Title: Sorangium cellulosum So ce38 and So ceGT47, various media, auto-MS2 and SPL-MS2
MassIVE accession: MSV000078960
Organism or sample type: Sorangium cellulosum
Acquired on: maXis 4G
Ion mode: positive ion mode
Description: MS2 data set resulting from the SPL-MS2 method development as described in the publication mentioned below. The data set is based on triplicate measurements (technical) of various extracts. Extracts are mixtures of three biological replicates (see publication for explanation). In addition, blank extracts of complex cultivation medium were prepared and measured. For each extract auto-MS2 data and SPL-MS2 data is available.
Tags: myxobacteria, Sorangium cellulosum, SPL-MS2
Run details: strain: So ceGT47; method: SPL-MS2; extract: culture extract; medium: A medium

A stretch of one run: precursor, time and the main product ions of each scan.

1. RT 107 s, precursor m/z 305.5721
287.1470   78
246.1325   300
245.1287   1000
244.1470   57
218.1392   93
217.1342   504
216.1494   73
200.1068   131
175.0866   88

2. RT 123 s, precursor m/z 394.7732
388.2067   356
380.1953   310
379.6932   542
379.2018   295
355.1610   410
345.1393   290
327.1302   374
324.1755   312
323.8428   379
303.2140   535
287.1905   267
286.1871   763
258.1080   234
241.0825   267
240.1352   637
240.0975   261
230.1138   254
226.1190   1000
216.0973   290
198.1244   387
185.1653   613
175.1201   350

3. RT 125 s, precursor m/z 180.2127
180.1020   1000

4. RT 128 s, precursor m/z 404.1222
402.2094   1000
393.6941   723
390.2084   340
384.6898   317
373.1861   238
372.6826   234
372.1962   231
355.1629   274
338.1829   207
338.1433   246
327.1298   295
300.8250   216
297.1668   228
268.1407   229
258.1086   396
230.1151   277
226.1188   638
216.0973   276
213.0869   246
198.1239   216
185.1647   898
175.1193   370

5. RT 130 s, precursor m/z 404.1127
402.2081   1000
394.1966   244
393.6968   618
390.2089   220
384.6908   287
372.6845   228
355.1607   327
344.2226   385
338.1819   287
333.1772   335
327.1298   257
297.1648   267
258.1095   255
226.1192   846
216.0974   216
198.1241   236
185.1648   520
175.1190   368

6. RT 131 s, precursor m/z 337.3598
282.1821   45
267.1847   59
262.1571   142
261.1551   1000
258.1413   54
254.1884   69
250.1561   45
244.1293   278
243.1458   85
238.1548   61
228.1708   190
227.1007   61
226.1184   56
214.1179   86
201.1233   211
187.1263   48
186.1253   51
185.1648   135
183.1124   141
173.1294   374
169.0976   49
155.1176   45

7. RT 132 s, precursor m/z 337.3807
333.1756   67
328.1905   77
327.9483   128
317.8666   69
316.1883   77
315.8544   73
311.2066   76
284.8403   79
282.1819   183
262.1568   145
261.1558   1000
244.1283   234
235.7971   79
228.1690   139
201.1250   168
186.1252   87
185.1646   123
183.1122   75
173.1291   304

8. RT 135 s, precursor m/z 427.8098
420.7155   379
418.2392   1000
404.2295   434
403.8933   616
402.2081   277
385.2275   289
373.6969   277
368.2012   337
357.1894   346
356.8562   532
355.1597   451
328.1988   274
327.1311   289
309.1775   711
246.1552   341
226.1191   470
216.0971   332
213.1599   315
198.1238   286
185.1651   859

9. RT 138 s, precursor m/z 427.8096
420.2091   300
418.2383   258
404.2285   290
403.8954   397
402.7116   258
402.2064   237
393.6936   329
369.8721   256
357.1914   311
356.8560   574
355.1605   274
342.2141   324
309.1803   305
246.1559   415
226.1185   420
216.0955   284
185.1651   1000

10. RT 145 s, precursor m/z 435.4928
412.2883   124
344.2012   264
343.1975   1000
339.2399   186
337.1879   131
335.7013   295
335.2000   621
327.2014   435
326.6845   223
326.1703   141
256.1774   127
255.1759   594
246.1436   208
240.1362   112
230.1499   565
212.1393   122
211.1437   639
201.1225   168
199.1080   170
184.1539   152
183.1497   468
173.1284   267

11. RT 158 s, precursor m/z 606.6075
598.2744   191
597.7711   149
562.2551   188
561.7573   137
558.8095   124
558.3093   275
557.8102   681
557.3094   1000
549.2947   91
548.7924   116
527.2914   112
524.1908   237
521.7896   195
505.2408   89
504.7393   145
474.2422   184
457.2455   86
405.7289   91
400.2658   114
396.2034   96
360.1963   109
357.2238   97

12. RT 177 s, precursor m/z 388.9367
364.9612   42
351.2083   51
334.1879   61
319.1403   57
311.1092   46
305.1683   40
302.1319   56
301.1294   316
296.1223   146
279.0948   46
274.1367   49
273.1348   354
236.1216   198
235.1193   1000
228.1139   99
219.1487   318
207.1242   343
166.0617   136

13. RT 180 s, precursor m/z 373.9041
367.2070   215
358.2286   225
357.2234   1000
356.2391   594
340.1990   384
339.2122   491
329.2281   519
321.7118   229
313.2342   161
313.1990   241
312.2014   274
305.8387   197
298.1770   167
296.1739   169
294.2007   171
293.7011   201
286.1520   245
239.1510   511
228.1838   169
211.1551   914

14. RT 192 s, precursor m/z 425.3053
335.1993   80
214.1265   125
213.1601   48
213.1236   1000
185.1650   81

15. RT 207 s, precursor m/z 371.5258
341.1838   56
332.2004   111
331.1970   572
313.1888   97
301.1973   56
300.1909   171
282.1793   58
245.1683   103
244.1659   1000
242.1938   48
226.1544   111
201.1233   76
187.1092   98
185.0948   47
173.1277   57
159.1127   72

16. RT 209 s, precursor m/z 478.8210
469.2513   68
451.2375   47
390.2419   45
366.2020   79
277.1545   148
263.1363   86
261.1584   49
254.1208   122
253.1180   1000
250.1644   49
249.1593   174
244.1655   45
237.0947   46
236.0916   99
228.1784   76
227.1761   435
200.1833   147
199.1806   655
187.1080   49

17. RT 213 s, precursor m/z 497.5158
479.7602   143
479.2598   148
442.2824   152
441.9481   318
398.2297   130
397.7288   277
383.7325   196
374.7266   142
369.2595   492
348.1550   189
347.2054   145
341.2649   281
333.2106   198
315.1641   148
283.1282   473
270.1916   670
265.1187   170
254.1691   230
253.1660   1000
237.1232   134
185.0928   131
182.0816   488

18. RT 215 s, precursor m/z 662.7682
606.3818   243
605.8784   136
589.8868   178
589.3842   158
575.8891   233
575.3889   261
557.3448   277
556.8439   229
556.3444   711
555.3477   207
525.8520   216
506.8068   180
485.2608   147
458.2712   185
433.7740   133
315.2008   188
312.2274   192
310.2117   244
246.1445   535
216.1334   205
213.1591   1000
185.1641   454

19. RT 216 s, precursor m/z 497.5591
479.2606   228
442.2837   510
441.9492   805
397.7304   224
384.2329   151
383.7316   176
369.2601   445
356.2155   191
355.8849   152
348.1544   155
347.2015   311
341.2665   275
333.2068   257
315.1653   185
284.1330   157
283.1291   563
270.1914   491
265.1180   210
254.1687   271
253.1654   1000
182.0810   316
165.0544   146

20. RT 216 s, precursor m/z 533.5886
498.2638   144
477.7420   305
477.2401   750
476.7384   1000
468.7340   161
468.2341   213
467.7344   535
455.2122   540
427.2188   141
426.2141   126
417.2112   169
385.1825   207
368.1557   199
367.1706   175
358.1611   209
356.1445   766
259.0921   271
257.1242   793
249.0986   143
239.1142   160
227.1025   470
199.1073   321

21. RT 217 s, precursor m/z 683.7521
457.2386   117
359.1750   180
358.1715   1000
341.1444   83
261.1186   95
227.1753   104
226.1185   203
199.1807   47

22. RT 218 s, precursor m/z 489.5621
485.7534   188
471.2613   234
452.7543   151
452.5066   272
452.2550   312
389.7313   203
375.7322   175
370.2612   178
369.2599   549
352.2340   148
348.1540   186
341.2660   311
339.2071   400
325.2118   160
309.1548   152
299.1709   208
283.1288   482
270.1922   639
253.1654   1000
226.1185   172
182.0809   526
165.0542   137

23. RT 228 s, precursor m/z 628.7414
553.3672   73
442.2777   57
426.3145   71
425.3112   256
402.2333   132
397.3167   74
327.2463   208
327.2020   194
326.2438   1000
312.2275   64
304.1701   72
303.1658   345
286.1393   95
281.2203   56
228.1787   124
228.1346   207
227.1756   921
213.1616   56
204.0983   191
199.1805   221
199.1440   78
186.0870   62

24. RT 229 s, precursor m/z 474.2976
467.2615   151
464.2245   160
456.2915   152
439.2645   249
408.7209   264
371.2036   191
366.2124   163
357.2093   181
354.1771   203
353.1889   145
328.2352   192
314.2068   151
283.0597   1000
263.1386   197
261.1237   198
257.1232   163
243.1460   181
242.1499   212
240.0979   199
223.1075   401
195.0800   214
186.1243   221

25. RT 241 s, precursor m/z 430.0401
427.2880   69
426.2834   239
409.2567   66
398.2861   94
385.2175   73
352.2330   164
341.2661   119
322.1862   88
318.1488   99
279.1795   80
271.1966   78
270.1921   349
254.1688   213
253.1663   1000
225.1681   68
211.1449   104
201.1229   107
185.1035   75
173.1298   68

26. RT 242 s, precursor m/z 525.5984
508.2641   121
463.2545   122
426.7262   147
426.2231   236
390.1952   199
389.1923   875
367.1952   187
366.6946   253
362.2008   126
361.1984   324
352.6961   249
344.1959   103
317.6618   321
317.1615   580
303.1634   1000
292.1395   399
264.1444   148
245.1281   237
235.1178   113
217.1338   152
199.1450   114
171.1507   181

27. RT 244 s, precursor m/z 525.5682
508.2668   113
463.2529   158
426.7227   139
426.2242   317
390.1944   227
389.1920   826
366.6950   165
361.1964   340
352.6973   142
344.1948   102
318.1638   107
317.6633   164
317.1598   352
304.1652   149
303.1631   1000
292.1405   292
264.1451   237
253.1281   139
245.1286   195
217.1334   98
199.1442   87
171.1489   127

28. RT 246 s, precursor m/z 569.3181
498.2654   156
477.7429   178
477.2411   499
476.7396   1000
468.2344   169
467.7344   262
455.2117   265
427.2180   101
426.2146   119
417.2111   110
385.1816   133
368.1569   147
367.1716   126
358.1591   126
357.1476   96
356.1445   425
259.0927   103
257.1247   367
249.0979   90
239.1143   119
227.1028   286
199.1080   129

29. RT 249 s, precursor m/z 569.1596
498.2650   138
477.7432   167
477.2412   506
476.7394   1000
468.2350   114
467.7333   268
456.2154   110
455.2126   250
427.2181   94
417.2101   132
385.1820   180
368.1561   132
367.1725   95
358.1598   108
357.1488   134
356.1444   349
350.1455   74
257.1243   278
249.0990   76
239.1142   83
227.1026   268
199.1076   102

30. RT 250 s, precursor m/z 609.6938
518.2715   58
517.7684   158
517.2679   320
513.2488   45
512.2442   194
495.2169   44
484.2520   85
446.2592   67
444.7383   112
444.2355   457
443.7344   1000
441.2068   134
434.7295   63
332.1970   56
330.1766   70
313.1501   67
276.1537   62
271.1398   58
258.1447   55
245.1261   44
242.1134   47
185.1284   131
